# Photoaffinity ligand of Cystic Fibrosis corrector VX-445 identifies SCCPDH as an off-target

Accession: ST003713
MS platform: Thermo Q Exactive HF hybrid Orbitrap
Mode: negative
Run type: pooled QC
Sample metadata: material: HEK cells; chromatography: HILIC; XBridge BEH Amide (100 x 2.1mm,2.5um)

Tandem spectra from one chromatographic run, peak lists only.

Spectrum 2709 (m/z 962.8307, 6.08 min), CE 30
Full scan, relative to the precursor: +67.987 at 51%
# top (> 60 %)
112.9849
# high (25–60 %)
180.9725; 248.9604
# mid (5–25 %)
169.1970; 303.3372; 316.9486; 363.3959; 384.9348; 520.8995; 588.8960; 589.9860

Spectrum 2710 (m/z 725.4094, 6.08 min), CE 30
# top (> 60 %)
112.9849
# high (25–60 %)
248.9604; 316.9477
# mid (5–25 %)
180.9725; 384.9359
# low (≤ 5 %)
160.8553; 182.0423; 248.9900; 386.0005; 452.9245

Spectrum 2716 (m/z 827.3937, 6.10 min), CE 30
# top (> 60 %)
112.9847
# high (25–60 %)
248.9607
# mid (5–25 %)
180.9730; 183.9367; 211.0928; 254.9466; 316.9479; 384.9374; 391.2460; 452.9249
# low (≤ 5 %)
214.0836; 513.9932; 614.6247

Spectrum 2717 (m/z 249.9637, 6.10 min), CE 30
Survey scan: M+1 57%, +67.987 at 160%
# top (> 60 %)
112.9850; 113.9881
# high (25–60 %)
114.0553
# mid (5–25 %)
97.8582

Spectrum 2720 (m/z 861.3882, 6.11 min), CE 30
# top (> 60 %)
112.9847
# high (25–60 %)
248.9602; 316.9480
# mid (5–25 %)
180.9722; 384.9361; 386.0055; 452.9227; 520.9101
# low (≤ 5 %)
182.0435; 234.1595; 269.2244; 303.3448; 318.0214; 453.9916; 584.1780; 588.8983

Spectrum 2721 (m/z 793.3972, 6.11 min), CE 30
# top (> 60 %)
112.9847
# high (25–60 %)
248.9602; 316.9483
# mid (5–25 %)
180.9721; 384.9366; 452.9231
# low (≤ 5 %)
182.0423; 303.3406; 318.0187; 386.0052; 520.9123; 569.8310

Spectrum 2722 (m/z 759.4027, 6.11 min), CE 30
# top (> 60 %)
112.9847
# high (25–60 %)
248.9602
# mid (5–25 %)
113.9881; 126.9026; 180.9718; 182.0425; 316.9465; 384.9364; 452.9221
# low (≤ 5 %)
66.0796; 159.1224; 160.7991; 267.7142; 406.1254; 472.4595

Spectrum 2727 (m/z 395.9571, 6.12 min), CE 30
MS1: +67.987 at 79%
# top (> 60 %)
124.0067
# high (25–60 %)
191.9950
# mid (5–25 %)
99.1191; 112.9845

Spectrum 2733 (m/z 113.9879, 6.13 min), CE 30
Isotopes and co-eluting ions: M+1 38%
# top (> 60 %)
75.1615; 88.3143

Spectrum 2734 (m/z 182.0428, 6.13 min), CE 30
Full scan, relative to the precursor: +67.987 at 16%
# top (> 60 %)
114.0553
# low (≤ 5 %)
56.6958; 61.4217; 61.5522; 68.1808; 73.7100; 75.4536; 76.1206; 76.3783; 113.9890; 150.8640

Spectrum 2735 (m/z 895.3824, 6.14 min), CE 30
# top (> 60 %)
112.9849
# high (25–60 %)
248.9612
# mid (5–25 %)
92.9214; 180.9724; 316.9472; 384.9368; 452.9217; 521.0556; 588.8921
# low (≤ 5 %)
64.0816; 138.0485

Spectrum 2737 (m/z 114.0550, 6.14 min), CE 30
# top (> 60 %)
114.0553
# mid (5–25 %)
61.2361; 70.2338; 74.6928; 74.7608

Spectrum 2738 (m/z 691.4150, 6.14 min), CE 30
# top (> 60 %)
112.9847
# high (25–60 %)
248.9611
# mid (5–25 %)
180.9733; 221.1459; 245.7989; 316.9473; 484.6679

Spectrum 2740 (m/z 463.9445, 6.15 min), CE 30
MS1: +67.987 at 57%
# top (> 60 %)
124.0066; 191.9944
# high (25–60 %)
112.9844
# mid (5–25 %)
125.0529

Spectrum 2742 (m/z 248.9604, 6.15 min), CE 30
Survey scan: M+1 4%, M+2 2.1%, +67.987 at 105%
# top (> 60 %)
112.9846

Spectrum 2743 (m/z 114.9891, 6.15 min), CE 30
# top (> 60 %)
58.3483; 73.3646; 77.0752; 107.3040

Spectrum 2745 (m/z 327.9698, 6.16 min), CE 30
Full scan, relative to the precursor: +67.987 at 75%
# top (> 60 %)
124.0067
# mid (5–25 %)
191.9944; 297.2169; 323.1369

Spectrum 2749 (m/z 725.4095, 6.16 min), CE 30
# top (> 60 %)
112.9849
# high (25–60 %)
248.9604; 316.9477
# mid (5–25 %)
180.9728; 384.9356
# low (≤ 5 %)
113.9878; 182.0428; 303.3537; 386.0026; 452.9229; 623.7208; 630.8580

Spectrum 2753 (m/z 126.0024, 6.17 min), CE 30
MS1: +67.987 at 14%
# top (> 60 %)
81.9532; 126.0026
# mid (5–25 %)
61.0108; 103.1234

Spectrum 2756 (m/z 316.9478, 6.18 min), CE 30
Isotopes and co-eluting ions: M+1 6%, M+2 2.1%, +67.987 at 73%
# top (> 60 %)
112.9848
# mid (5–25 %)
180.9729

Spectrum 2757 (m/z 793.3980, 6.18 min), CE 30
# top (> 60 %)
112.9847
# high (25–60 %)
248.9606; 316.9478
# mid (5–25 %)
180.9725; 182.0425; 318.0181; 384.9362; 452.9247
# low (≤ 5 %)
78.1047; 81.8833; 114.0550; 172.7907; 303.3647

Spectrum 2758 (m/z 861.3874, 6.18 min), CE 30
# top (> 60 %)
112.9849
# high (25–60 %)
248.9600; 316.9480; 384.9357
# mid (5–25 %)
180.9727; 182.0424; 386.0078; 452.9248
# low (≤ 5 %)
408.4865; 520.9047; 529.0038

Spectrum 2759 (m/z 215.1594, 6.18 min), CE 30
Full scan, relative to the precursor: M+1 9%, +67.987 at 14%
# top (> 60 %)
152.1193
# high (25–60 %)
59.0136; 119.0264; 122.9780; 166.9917

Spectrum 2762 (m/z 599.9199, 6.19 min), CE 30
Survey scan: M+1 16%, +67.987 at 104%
# top (> 60 %)
124.0065; 191.9941
# high (25–60 %)
112.9844; 259.9838; 327.9701
# mid (5–25 %)
54.9390; 132.1146; 362.6510; 399.7329; 495.4548

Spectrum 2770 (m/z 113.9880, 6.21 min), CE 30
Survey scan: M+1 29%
# top (> 60 %)
58.9832; 59.3502; 66.6077; 72.9099

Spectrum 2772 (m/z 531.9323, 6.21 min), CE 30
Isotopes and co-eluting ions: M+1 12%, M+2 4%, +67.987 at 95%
# top (> 60 %)
124.0064; 191.9940
# high (25–60 %)
112.9849
# mid (5–25 %)
54.9706; 64.9346; 122.9209; 180.9716; 238.7302; 259.9832; 327.9698; 386.0562

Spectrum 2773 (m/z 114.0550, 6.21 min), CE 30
# top (> 60 %)
114.0554
# mid (5–25 %)
53.6784; 70.3585; 71.6238

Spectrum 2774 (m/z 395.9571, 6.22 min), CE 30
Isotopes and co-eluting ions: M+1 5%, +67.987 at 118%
# top (> 60 %)
124.0064; 191.9941
# mid (5–25 %)
67.9816; 112.9851; 156.8514; 303.3352

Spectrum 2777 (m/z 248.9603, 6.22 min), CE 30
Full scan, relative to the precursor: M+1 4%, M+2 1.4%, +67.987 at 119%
# top (> 60 %)
112.9848
# low (≤ 5 %)
71.2535; 93.1464; 140.6004; 213.2875; 228.9884; 242.6120; 244.4820

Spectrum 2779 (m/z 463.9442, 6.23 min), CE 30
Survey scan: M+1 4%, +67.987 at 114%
# top (> 60 %)
124.0067; 191.9942
# high (25–60 %)
112.9849
# mid (5–25 %)
80.0152; 146.9523; 238.7543; 240.8722; 259.9821; 339.2015
